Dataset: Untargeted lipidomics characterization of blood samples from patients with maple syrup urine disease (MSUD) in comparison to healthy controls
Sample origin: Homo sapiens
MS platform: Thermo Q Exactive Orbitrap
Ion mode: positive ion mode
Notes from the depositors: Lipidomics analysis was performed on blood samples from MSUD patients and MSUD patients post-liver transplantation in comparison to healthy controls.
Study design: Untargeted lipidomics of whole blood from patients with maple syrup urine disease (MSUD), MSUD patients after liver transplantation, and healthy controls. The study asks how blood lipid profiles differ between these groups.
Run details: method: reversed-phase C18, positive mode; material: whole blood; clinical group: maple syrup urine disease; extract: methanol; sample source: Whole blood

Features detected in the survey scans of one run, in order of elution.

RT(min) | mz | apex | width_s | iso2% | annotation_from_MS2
3.00 | 773.6518 | 1.4e7 | 4 | - | SM 39:1;O2, C44H89N2O6P [M+H]+
3.00 | 831.6928 | 3.3e6 | 6 | - |
3.00 | 837.6818 | 2.8e6 | 5 | - |
3.00 | 772.5832 | 2.5e6 | 5 | - |
3.00 | 634.5390 | 1.7e6 | 5 | - |
3.00 | 716.5572 | 1.5e6 | 4 | - | C40H79NO7P+
3.00 | 153.1383 | 8.1e5 | 11 | - | C9H17N2+
3.00 | 804.5875 | 8.0e5 | 6 | - |
3.00 | 1134.7848 | 7.4e5 | 4 | - |
3.00 | 841.6471 | 4.3e5 | 7 | - |
3.02 | 1339.8802 | 1.0e7 | 4 | 35 |
3.02 | 774.6323 | 7.3e6 | 6 | - |
3.02 | 972.7323 | 6.0e6 | 4 | - |
3.02 | 1356.9068 | 5.2e6 | 5 | 34 |
3.02 | 825.6834 | 2.9e6 | 6 | - | C48H94N2O6P+
3.02 | 824.6496 | 2.8e6 | 6 | - |
3.02 | 946.7161 | 1.8e6 | 4 | - | C52H99NO13 [M+H]+
3.02 | 829.6774 | 1.8e6 | 5 | - |
3.02 | 264.2680 | 9.2e5 | 5 | - |
3.02 | 866.6613 | 7.2e5 | 4 | - |
3.02 | 802.5713 | 4.0e5 | 5 | - |
3.02 | 874.6634 | 3.3e5 | 6 | - |
3.04 | 780.5884 | 2.8e7 | 5 | 20 |
3.04 | 730.5729 | 1.4e7 | 4 | 12 | C41H81NO7P+
3.04 | 610.5392 | 3.9e6 | 4 | 11 |
3.04 | 660.5535 | 4.1e5 | 5 | - |
3.04 | 558.4875 | 3.8e5 | 4 | - |
3.06 | 813.6824 | 3.4e8 | 5 | - | C47H94N2O6P+
3.06 | 787.6672 | 1.4e8 | 5 | 13 |
3.06 | 636.5549 | 3.9e6 | 4 | - |
3.06 | 835.6645 | 2.5e6 | 6 | - |
3.06 | 816.6460 | 2.3e6 | 4 | - |
3.06 | 871.7359 | 1.6e6 | 5 | - |
3.06 | 850.6663 | 1.5e6 | 5 | - | PC O-42:5, C50H92NO7P [M+H]+
3.06 | 826.6641 | 1.4e6 | 6 | - | PC O-40:3, C48H92NO7P [M+H]+
3.06 | 809.6492 | 8.6e5 | 5 | - |
3.06 | 851.6372 | 7.8e5 | 5 | - |
3.06 | 757.5905 | 6.9e5 | 5 | - |
3.06 | 684.2009 | 5.6e5 | 5 | - |
3.06 | 845.7201 | 5.1e5 | 5 | - |
3.06 | 601.5170 | 3.1e5 | 4 | - |
3.08 | 565.5656 | 1.3e7 | 5 | - |
3.08 | 839.6978 | 1.3e7 | 5 | - |
3.08 | 806.6035 | 1.6e6 | 6 | - |
3.08 | 1136.8002 | 1.5e6 | 5 | 27 |
3.08 | 623.6187 | 1.4e6 | 4 | - |
3.08 | 877.6850 | 1.1e6 | 5 | - |
3.08 | 771.6366 | 7.6e5 | 5 | - |
3.08 | 832.6194 | 7.1e5 | 4 | - |
3.08 | 842.6601 | 6.5e5 | 6 | - | PC 40:2, C48H92NO8P [M+H]+
3.11 | 801.6829 | 6.3e7 | 5 | 14 |
3.11 | 827.6983 | 1.1e7 | 5 | - |
3.11 | 831.6927 | 3.0e6 | 4 | - | C47H96N2O7P+
3.11 | 624.2349 | 2.1e6 | 5 | - |
3.11 | 833.7072 | 1.8e6 | 6 | - |
3.11 | 852.6816 | 1.2e6 | 8 | - |
3.11 | 587.5446 | 6.5e5 | 5 | - |
3.11 | 859.7337 | 6.0e5 | 6 | - |
3.11 | 627.2327 | 3.5e5 | 4 | - |
3.13 | 638.5705 | 8.9e6 | 4 | - | DG 36:2, C39H72O5 [M+NH4]+
3.13 | 974.7478 | 6.9e6 | 5 | - | C54H103NO13 [M+H]+
3.13 | 613.5583 | 3.8e6 | 6 | - |
3.13 | 620.5965 | 3.2e6 | 4 | - | Cer 40:2;O2, C40H77NO3 [M+H]+
3.13 | 808.6196 | 2.0e6 | 5 | - |
3.13 | 776.6512 | 2.0e6 | 5 | - |
3.13 | 662.5707 | 1.8e6 | 5 | - |
3.13 | 758.6038 | 1.4e6 | 5 | 18 |
3.13 | 339.2888 | 1.0e6 | 5 | - | C21H39O3+
3.13 | 1367.9111 | 1.0e6 | 5 | - |
3.13 | 313.2729 | 5.9e5 | 4 | - |
3.13 | 902.6986 | 4.9e5 | 5 | - |
3.15 | 815.6979 | 4.0e8 | 5 | 15 |
3.15 | 646.6118 | 8.0e6 | 6 | - |
3.15 | 878.6975 | 3.0e6 | 6 | 27 |
3.15 | 628.6012 | 1.6e6 | 4 | - | Cer 42:3;O2, C42H79NO3 [M+H-H2O]+
3.15 | 784.6163 | 8.2e5 | 14 | - |
3.15 | 816.7654 | 7.0e5 | 5 | - |
3.15 | 203.9220 | 5.9e5 | 5 | - |
3.15 | 818.6638 | 3.5e5 | 4 | - |
3.15 | 758.2216 | 3.0e5 | 6 | - |
3.15 | 204.1727 | 2.5e5 | 8 | - |
3.17 | 841.7133 | 2.1e7 | 5 | - | SM 44:2;O2, C49H97N2O6P [M+H]+
3.17 | 837.6799 | 4.2e6 | 5 | - |
3.17 | 873.7510 | 2.3e6 | 5 | - |
3.17 | 854.6967 | 1.9e6 | 5 | - | PC O-42:3, C50H96NO7P [M+H]+
3.17 | 853.6529 | 1.3e6 | 5 | 18 |
3.17 | 870.6924 | 1.1e6 | 6 | - | PC 42:2, C50H96NO8P [M+H]+
3.17 | 834.6352 | 1.0e6 | 5 | - | C49H89NO7P+
3.17 | 844.6762 | 7.0e5 | 5 | - |
3.17 | 904.7128 | 5.9e5 | 6 | - |
3.17 | 863.6962 | 2.9e5 | 5 | - |
3.19 | 698.2533 | 5.0e6 | 5 | 47 |
3.19 | 698.6066 | 4.0e6 | 6 | 12 |
3.19 | 634.6120 | 1.9e6 | 5 | - | C41H79NO3 [M+H]+
3.19 | 737.6180 | 4.5e5 | 8 | - |
3.19 | 702.2515 | 4.5e5 | 4 | - |
3.19 | 836.6466 | 3.0e5 | 8 | - |
3.19 | 664.6223 | 2.8e5 | 8 | - |
3.21 | 829.7138 | 1.9e7 | 5 | 16 |
3.21 | 622.6123 | 1.4e7 | 4 | - | Cer 40:1;O2, C40H79NO3 [M+H]+
3.21 | 604.6017 | 3.8e6 | 4 | - | Cer 40:1;O2, C40H79NO3 [M+H-H2O]+
3.21 | 640.5864 | 3.3e6 | 4 | - |
3.21 | 739.6330 | 1.7e6 | 5 | - |
3.21 | 264.2680 | 7.9e5 | 4 | - |
3.21 | 696.5908 | 7.8e5 | 5 | - |
3.21 | 1002.7785 | 6.4e5 | 8 | - |
3.21 | 904.7575 | 4.0e5 | 10 | - |
3.21 | 449.3367 | 2.8e5 | 8 | - |
3.23 | 648.6276 | 5.1e7 | 4 | - |
3.23 | 630.6173 | 1.2e7 | 4 | - | C42H80NO2+
3.23 | 674.6433 | 3.0e6 | 4 | - | Cer 44:3;O2, C44H83NO3 [M+H]+
3.23 | 856.7124 | 2.5e6 | 5 | - |
3.23 | 786.6355 | 7.6e5 | 5 | - |
3.23 | 906.7278 | 6.2e5 | 5 | 13 |
3.25 | 843.7296 | 3.1e7 | 5 | 16 | C49H99N2O6P [M+H]+
3.25 | 772.2726 | 5.9e6 | 4 | 58 |
3.25 | 636.6283 | 4.0e6 | 4 | - | Cer 41:1;O2, C41H81NO3 [M+H]+
3.25 | 666.6383 | 1.8e6 | 5 | - |
3.25 | 872.7082 | 1.5e6 | 5 | - |
3.25 | 668.6537 | 1.4e6 | 4 | - |
3.25 | 662.6436 | 1.1e6 | 4 | - | Cer 43:2;O2, C43H83NO3 [M+H]+
3.25 | 865.7114 | 1.0e6 | 6 | - |
3.25 | 898.7244 | 5.7e5 | 5 | - |
3.25 | 882.7260 | 3.5e5 | 5 | - |
3.27 | 906.7728 | 9.0e5 | 6 | 22 |
3.27 | 656.5812 | 3.6e5 | 4 | - | TG 36:0, C39H74O6 [M+NH4]+
3.27 | 932.7882 | 3.3e5 | 5 | - |
3.30 | 650.6437 | 3.7e7 | 4 | - |
3.30 | 632.6334 | 9.1e6 | 4 | - |
3.30 | 676.6593 | 2.8e6 | 4 | - |
3.30 | 672.6256 | 1.7e6 | 4 | - |
3.30 | 737.7481 | 9.2e5 | 5 | - |
3.30 | 658.6484 | 5.6e5 | 5 | - | Cer 44:2;O2, C44H85NO3 [M+H-H2O]+
3.30 | 751.7636 | 5.0e5 | 4 | - |
3.30 | 157.1698 | 2.4e5 | 44 | - |
3.32 | 369.3514 | 4.6e6 | 7 | 4 | C27H45+
3.32 | 367.3358 | 3.0e6 | 5 | - |
3.32 | 846.2913 | 2.2e6 | 4 | 67 |
3.32 | 647.4584 | 1.3e6 | 4 | - |
3.32 | 647.5761 | 1.2e6 | 8 | - |
3.32 | 858.7287 | 9.3e5 | 4 | 24 |
3.32 | 682.6129 | 7.5e5 | 11 | 51 |
3.32 | 832.7139 | 5.0e5 | 4 | - | PC O-40:0, C48H98NO7P [M+H]+
3.32 | 699.5942 | 4.4e5 | 4 | - |
3.32 | 723.6370 | 2.5e5 | 4 | - |
3.34 | 663.5705 | 3.6e6 | 4 | - |
3.34 | 664.6594 | 1.7e6 | 5 | - | Cer 43:1;O2, C43H85NO3 [M+H]+
3.34 | 874.7243 | 1.2e6 | 5 | - | C50H100NO8P [M+H]+
3.34 | 750.6751 | 1.2e6 | 4 | - |
3.34 | 295.2266 | 1.1e6 | 4 | - | C18H31O3+
3.34 | 900.7398 | 7.4e5 | 5 | - | PC 44:1, C52H102NO8P [M+H]+
3.34 | 277.2161 | 6.8e5 | 4 | - |
3.34 | 721.6233 | 6.5e5 | 4 | - |
3.34 | 687.5688 | 2.9e5 | 5 | - |
3.34 | 1018.8181 | 2.9e5 | 5 | - |
3.34 | 886.7510 | 2.4e5 | 4 | - |
3.36 | 890.7796 | 9.4e5 | 8 | - |
3.38 | 678.6759 | 2.4e6 | 4 | - | Cer 44:1;O2, C44H87NO3 [M+H]+
3.38 | 383.3307 | 2.0e6 | 9 | - | C27H43O+
3.38 | 888.7650 | 6.2e5 | 9 | - |
3.38 | 660.6650 | 4.9e5 | 4 | - |
3.38 | 916.7957 | 2.6e5 | 9 | - |
3.40 | 892.7933 | 5.5e5 | 7 | - |
3.40 | 712.6449 | 4.5e5 | 4 | - | TG 40:0, C43H82O6 [M+NH4]+
3.40 | 918.8101 | 3.2e5 | 5 | - |
3.40 | 902.7536 | 2.5e5 | 5 | - |
3.40 | 624.6290 | 2.5e5 | 4 | - |
3.45 | 790.6912 | 3.4e5 | 5 | - |
3.47 | 842.7220 | 7.6e5 | 5 | - |
3.47 | 740.6759 | 5.3e5 | 5 | - |
3.49 | 818.7223 | 3.4e6 | 4 | - |
3.49 | 894.7534 | 2.0e6 | 5 | - |
3.49 | 880.7167 | 2.0e6 | 5 | - |
3.49 | 792.7068 | 1.6e6 | 5 | - |
3.49 | 868.7380 | 1.4e6 | 5 | - |
3.49 | 754.6910 | 4.1e5 | 5 | - |
3.51 | 870.7531 | 1.5e7 | 4 | - |
3.51 | 844.7377 | 6.9e6 | 5 | - |
3.51 | 920.7684 | 3.7e6 | 5 | - |
3.51 | 768.7061 | 1.6e6 | 4 | - |
3.51 | 130.1590 | 1.4e6 | 36 | - |
3.51 | 833.7412 | 4.2e5 | 4 | - |
3.51 | 911.7834 | 4.0e5 | 5 | - |
3.51 | 807.7251 | 2.6e5 | 5 | - |
3.53 | 846.7528 | 4.1e7 | 4 | - | TG 50:3, C53H96O6 [M+NH4]+
3.53 | 820.7371 | 1.7e7 | 5 | - |
3.53 | 896.7682 | 1.5e7 | 5 | - | TG 54:6, C57H98O6 [M+NH4]+
3.53 | 794.7214 | 3.4e6 | 5 | - |
3.53 | 946.7835 | 1.2e6 | 4 | - |
3.53 | 478.3888 | 1.2e6 | 39 | - | C29H52NO4+
3.53 | 858.7534 | 1.1e6 | 5 | - | TG 51:4, C54H96O6 [M+NH4]+
3.53 | 782.7213 | 1.1e6 | 4 | - |
3.53 | 884.7688 | 7.1e5 | 4 | - |
3.56 | 872.7681 | 8.2e7 | 5 | - |
3.56 | 898.7830 | 2.9e7 | 5 | - |
3.56 | 922.7831 | 7.8e6 | 5 | - |
3.56 | 834.7533 | 2.7e6 | 4 | - |
3.56 | 861.7715 | 2.6e6 | 4 | - |
3.56 | 948.7979 | 1.7e6 | 5 | - |
3.56 | 913.7961 | 1.7e6 | 5 | - |
3.56 | 887.7842 | 1.4e6 | 5 | - |
3.56 | 956.8614 | 9.9e5 | 5 | - |
3.56 | 943.8489 | 9.1e5 | 4 | - |
3.56 | 877.7200 | 8.8e5 | 7 | - |
3.56 | 808.7366 | 7.9e5 | 4 | - |
3.56 | 939.8115 | 5.4e5 | 5 | - |
3.56 | 968.8626 | 4.3e5 | 5 | - |
3.56 | 420.3189 | 3.6e5 | 96 | - |
3.56 | 520.4357 | 2.6e5 | 27 | - |
3.58 | 849.7721 | 4.6e7 | 4 | - |
3.58 | 822.7519 | 1.7e7 | 5 | - | TG 48:1, C51H96O6 [M+NH4]+
3.58 | 924.7982 | 1.1e7 | 5 | - |
3.58 | 796.7366 | 2.9e6 | 5 | - |
3.58 | 944.8624 | 2.7e6 | 4 | - |
3.58 | 915.8096 | 2.0e6 | 4 | - |
3.58 | 950.8144 | 1.4e6 | 4 | - |
3.58 | 575.5025 | 9.6e5 | 5 | - | C37H67O4+
3.58 | 879.7373 | 8.0e5 | 5 | - |
3.58 | 601.5182 | 7.2e5 | 5 | - |
3.60 | 874.7836 | 1.6e8 | 4 | - |
3.60 | 900.7986 | 4.8e7 | 5 | - |
3.60 | 691.6206 | 8.1e6 | 5 | 7 |
3.60 | 863.7876 | 3.9e6 | 4 | - |
3.60 | 836.7676 | 2.6e6 | 5 | - | TG 49:1, C52H98O6 [M+NH4]+
3.60 | 958.8775 | 1.7e6 | 5 | - |
3.60 | 932.8607 | 1.1e6 | 10 | - |
3.60 | 810.7527 | 1.1e6 | 4 | - |
3.60 | 970.8772 | 5.3e5 | 5 | - |
3.60 | 941.8253 | 5.2e5 | 5 | - |
3.60 | 479.3922 | 4.0e5 | 39 | - |
3.60 | 921.7261 | 3.6e5 | 5 | - |
3.60 | 506.4203 | 3.3e5 | 23 | - |
3.60 | 209.0808 | 3.0e5 | 111 | - |
3.62 | 850.7822 | 4.3e7 | 5 | 19 |
3.62 | 369.3510 | 2.9e7 | 6 | 4 | C27H45+
3.62 | 666.6172 | 2.8e7 | 4 | - |
3.62 | 1317.2103 | 3.8e6 | 4 | - |
3.62 | 946.8765 | 2.9e6 | 5 | - | C60H116NO6+
3.62 | 577.5180 | 1.9e6 | 5 | - |
3.62 | 960.8913 | 1.9e6 | 5 | - |
3.62 | 825.7702 | 1.6e6 | 5 | - |
3.62 | 225.2089 | 1.5e6 | 9 | 33 |
3.62 | 603.5339 | 1.2e6 | 5 | 24 |
3.62 | 501.4077 | 1.1e6 | 9 | - |
3.62 | 515.4241 | 1.1e6 | 9 | - |
3.62 | 239.2244 | 9.9e5 | 8 | 32 |
3.62 | 952.8283 | 9.8e5 | 5 | - |
3.62 | 492.4043 | 9.7e5 | 21 | 7 | C30H54NO4+
3.62 | 211.1933 | 7.6e5 | 10 | 29 |
3.62 | 921.8645 | 7.1e5 | 5 | - |
3.62 | 529.4393 | 6.5e5 | 13 | - |
3.62 | 487.3920 | 5.7e5 | 10 | - |
3.62 | 551.5026 | 4.5e5 | 5 | - |
3.62 | 161.1322 | 4.3e5 | 6 | - | C12H17+
3.62 | 243.2104 | 3.1e5 | 6 | - |
3.62 | 147.1166 | 2.9e5 | 6 | - |
3.62 | 257.2259 | 2.8e5 | 6 | - |
3.62 | 252.2277 | 2.7e5 | 8 | - |
3.62 | 167.1543 | 2.7e5 | 110 | - |
3.62 | 219.1968 | 2.6e5 | 5 | - |
3.62 | 614.4828 | 2.5e5 | 23 | - |
3.64 | 902.8138 | 4.7e7 | 4 | - |
3.64 | 891.8168 | 3.0e6 | 5 | 11 |
3.64 | 917.8269 | 2.0e6 | 5 | - |
3.64 | 130.1591 | 1.5e6 | 81 | - |
3.64 | 153.1386 | 1.4e6 | 110 | - | C9H17N2+
3.64 | 897.7283 | 1.0e6 | 5 | - |
3.64 | 838.7814 | 8.7e5 | 6 | - |
3.64 | 169.1699 | 6.6e5 | 105 | - |
3.64 | 972.8924 | 6.5e5 | 5 | - |
3.64 | 876.8723 | 6.1e5 | 5 | - |
3.64 | 183.1856 | 6.1e5 | 104 | - | C11H23N2+
3.64 | 881.7552 | 6.1e5 | 8 | 28 |
3.64 | 155.1542 | 4.5e5 | 109 | - |
3.64 | 986.9073 | 4.4e5 | 6 | - |
3.64 | 923.7426 | 3.9e5 | 4 | - |
3.64 | 1292.2016 | 3.4e5 | 5 | - |
3.64 | 854.8013 | 3.1e5 | 5 | - |
3.64 | 526.4308 | 3.0e5 | 54 | - | C27H60NO8+
3.66 | 1319.2303 | 4.7e6 | 5 | - |
3.66 | 880.8201 | 4.6e6 | 5 | - |
3.66 | 669.6344 | 2.2e6 | 5 | - |
3.66 | 930.8440 | 2.2e6 | 5 | - |
3.66 | 949.8941 | 2.9e5 | 5 | - |
3.72 | 338.3415 | 3.6e5 | 94 | - | C22H44NO+
3.81 | 256.2634 | 8.5e5 | 77 | - |
3.81 | 284.2947 | 5.5e5 | 68 | - |
4.75 | 161.0445 | 4.8e5 | 8 | - | C6H9O5+
4.75 | 323.0973 | 3.1e5 | 8 | - |
4.77 | 132.1384 | 3.3e5 | 42 | - |
4.77 | 263.1703 | 3.2e5 | 7 | - |
4.77 | 203.1128 | 3.0e5 | 7 | - |
4.80 | 345.0793 | 7.6e5 | 7 | - |
4.80 | 199.0013 | 3.7e5 | 7 | - |
4.80 | 244.1395 | 3.4e5 | 7 | - |
4.80 | 261.1809 | 2.9e5 | 5 | - |
4.80 | 184.0820 | 2.8e5 | 7 | - |
4.84 | 277.1757 | 2.3e6 | 4 | - |
